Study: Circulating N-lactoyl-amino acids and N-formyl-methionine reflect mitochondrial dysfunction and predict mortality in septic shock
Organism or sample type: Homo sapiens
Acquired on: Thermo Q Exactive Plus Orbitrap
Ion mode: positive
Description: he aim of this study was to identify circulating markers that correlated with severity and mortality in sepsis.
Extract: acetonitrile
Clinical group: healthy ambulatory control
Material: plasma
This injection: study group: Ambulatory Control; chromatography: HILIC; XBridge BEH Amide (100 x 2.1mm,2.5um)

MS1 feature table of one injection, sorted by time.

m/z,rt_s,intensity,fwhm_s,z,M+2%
920.464,373,4.8e5,8,-,-
84.556,373,4.6e5,6,-,-
514.967,373,3.9e5,9,-,-
855.501,373,3.6e5,9,-,-
542.927,373,3.6e5,15,-,-
780.420,373,3.3e5,17,-,-
554.999,373,2.8e5,13,-,-
646.936,373,2.4e5,15,-,-
966.024,373,2.3e5,6,2,-
761.519,373,2.3e5,7,-,-
720.516,373,2.2e5,8,-,-
269.987,373,2.1e5,9,-,-
87.749,373,2.1e5,32,-,-
442.950,373,2.0e5,20,-,-
803.878,373,2.0e5,10,-,-
123.003,373,1.9e5,9,-,-
71.658,373,1.8e5,17,-,-
457.467,373,1.7e5,9,-,-
636.945,373,1.7e5,7,-,-
674.455,375,9.1e5,13,-,-
691.496,375,9.1e5,9,2,-
931.942,375,8.8e5,10,-,-
732.497,375,8.3e5,8,2,-
350.984,375,8.3e5,9,-,-
896.002,375,7.7e5,6,-,-
960.964,375,7.5e5,9,-,-
855.000,375,7.5e5,8,-,-
720.014,375,7.4e5,7,-,-
104.957,375,6.8e5,24,-,-
756.458,375,6.8e5,10,2,-
797.460,375,6.6e5,8,-,-
715.457,375,6.5e5,20,2,-
802.017,375,6.3e5,7,-,-
742.967,375,6.3e5,18,-,-
850.442,375,5.7e5,14,-,-
686.436,375,5.6e5,16,-,-
908.482,375,5.5e5,8,-,-
989.985,375,5.4e5,8,-,-
879.462,375,5.2e5,10,-,-
87.218,375,4.1e5,5,-,-
645.435,375,4.1e5,10,-,-
978.005,375,3.9e5,7,-,-
950.961,375,3.8e5,9,-,-
510.951,375,3.7e5,13,-,-
884.021,375,3.7e5,8,-,-
439.925,375,3.5e5,15,-,-
896.502,375,3.3e5,7,-,-
278.944,375,3.3e5,36,-,-
186.911,375,3.1e5,24,-,-
679.516,375,3.0e5,7,-,-
955.903,375,2.7e5,22,-,-
415.959,375,2.7e5,21,-,-
524.953,375,2.6e5,32,-,-
768.939,375,2.1e5,13,-,-
108.249,375,2.0e5,31,-,-
518.015,375,2.0e5,11,-,-
80.769,375,2.0e5,13,-,-
551.451,376,6.8e5,20,-,-
638.012,376,4.7e5,8,-,-
333.956,376,3.6e5,20,-,-
674.956,376,2.8e5,22,-,-
862.421,376,2.4e5,6,-,-
870.937,376,1.9e5,16,-,-
104.980,377,5.0e5,6,-,-
105.008,377,3.4e5,34,-,-
106.971,377,1.7e5,10,-,-
128.937,377,1.7e5,16,-,-
129.003,377,1.4e5,7,-,-
814.995,378,4.5e5,9,-,-
187.009,378,3.5e5,36,-,-
294.938,378,3.3e5,23,-,-
225.034,378,3.1e5,5,-,-
606.955,378,2.9e5,14,-,-
378.921,378,1.8e5,5,-,-
585.011,379,7.0e5,5,-,-
568.980,379,6.9e5,3,-,-
318.900,379,3.1e5,15,-,-
548.977,379,3.0e5,5,-,-
296.918,379,2.8e5,11,-,-
570.959,379,2.6e5,5,-,-
592.940,379,2.4e5,5,-,-
244.079,379,2.4e5,5,-,-
526.970,379,2.2e5,5,-,-
674.943,379,2.2e5,3,-,-
505.007,379,1.8e5,3,-,-
673.090,380,8.4e5,6,1,40
695.073,380,8.0e5,5,1,-
717.054,380,5.9e5,6,1,36
192.074,380,5.2e5,8,-,-
739.036,380,4.6e5,6,-,-
375.005,380,2.1e5,5,-,-
200.176,380,1.4e5,8,-,-
370.999,380,1.0e5,5,-,-
247.004,380,1.0e5,5,-,-
845.001,380,1.0e5,5,-,-
261.077,380,7.6e4,6,-,-
629.127,381,7.0e5,5,1,34
217.155,381,4.3e5,6,1,-
151.048,381,4.2e5,6,-,-
155.043,381,3.5e5,5,-,-
152.032,381,2.5e5,6,-,-
165.051,381,2.3e5,10,-,-
159.113,381,2.3e5,6,-,-
381.079,381,2.1e5,5,-,-
353.023,381,2.0e5,6,-,-
156.070,381,1.2e5,5,-,-
260.074,381,1.0e5,4,-,-
383.094,381,1.0e5,6,-,-
367.991,381,9.1e4,6,-,-
205.068,381,8.9e4,6,-,-
91.054,381,8.1e4,21,-,-
82.052,381,7.6e4,12,-,-
241.129,381,6.4e4,5,-,-
386.124,381,6.1e4,12,-,-
288.087,381,5.7e4,15,-,-
259.061,381,5.4e4,6,-,-
142.035,381,5.0e4,5,-,-
124.024,381,4.9e4,7,-,-
375.139,381,4.7e4,7,-,-
179.056,381,4.3e4,7,-,-
376.142,383,7.8e5,8,-,-
176.103,383,5.5e5,8,-,-
144.985,383,2.3e5,7,-,-
379.150,383,1.7e5,6,-,-
249.119,383,1.6e5,6,-,-
95.060,383,1.6e5,13,-,-
171.090,383,1.4e5,13,-,-
156.070,383,1.1e5,7,-,-
96.068,383,7.4e4,17,-,-
87.055,383,7.4e4,20,-,-
288.119,383,7.1e4,6,-,-
172.072,383,6.6e4,20,-,-
317.085,383,4.9e4,5,-,-
258.110,383,4.9e4,7,-,-
231.109,383,4.7e4,6,-,-
349.074,383,3.7e4,15,-,-
359.124,384,1.8e5,16,1,-
146.118,384,1.4e5,17,-,-
78.956,384,1.4e5,16,-,-
263.124,384,1.4e5,7,-,-
261.119,384,7.1e4,5,-,-
76.076,384,5.0e4,20,-,-
265.116,384,3.0e4,10,-,-
205.082,385,2.6e5,6,-,-
157.074,385,1.8e5,12,-,-
392.116,385,1.7e5,11,-,-
430.161,385,9.3e4,11,-,-
395.117,385,9.0e4,10,-,-
93.045,385,8.4e4,13,-,-
126.103,385,8.0e4,12,-,-
227.064,385,6.3e4,6,-,-
266.123,385,5.5e4,6,-,-
170.099,385,4.9e4,16,-,-
115.087,385,4.8e4,18,-,-
780.551,385,3.6e4,9,-,-
334.137,385,3.2e4,5,-,-
88.022,385,3.0e4,15,-,-
257.074,386,4.2e5,10,1,-
111.055,386,2.9e5,20,-,-
340.882,386,2.3e5,12,-,-
194.033,386,2.1e5,16,-,-
279.056,386,1.7e5,6,-,-
257.062,386,1.5e5,7,-,-
402.882,386,1.3e5,11,-,-
301.038,386,1.0e5,6,-,-
380.874,386,9.6e4,11,-,-
153.158,386,9.4e4,20,-,-
204.123,386,9.3e4,20,-,-
229.130,386,9.0e4,12,-,-
184.920,386,7.5e4,9,-,-
323.020,386,6.9e4,6,-,-
134.118,386,6.6e4,20,-,-
232.129,386,6.0e4,5,-,-
279.044,386,5.2e4,6,-,-
486.838,386,4.5e4,6,-,-
245.113,386,4.4e4,4,-,-
464.882,386,4.1e4,6,-,-
145.134,386,3.9e4,11,-,-
552.810,386,3.8e4,6,-,-
532.215,386,3.5e4,7,-,-
332.895,386,3.4e4,5,-,-
88.058,386,3.3e4,12,-,-
129.139,388,1.2e5,11,-,-
337.153,388,1.2e5,10,-,-
191.066,388,1.2e5,9,-,-
250.892,388,1.0e5,11,-,-
399.127,388,1.0e5,9,-,-
288.004,388,6.3e4,9,-,-
290.884,388,5.6e4,6,-,-
89.042,388,4.6e4,9,-,-
119.086,388,4.1e4,16,-,-
151.070,388,3.9e4,9,-,-
77.070,388,3.8e4,17,-,-
329.031,388,3.6e4,11,-,-
253.090,388,3.1e4,5,-,-
156.072,389,8.8e4,7,-,-
368.002,390,7.0e4,6,-,-
188.176,390,6.6e4,15,-,-
342.016,390,5.4e4,10,-,-
320.083,390,5.3e4,4,-,-
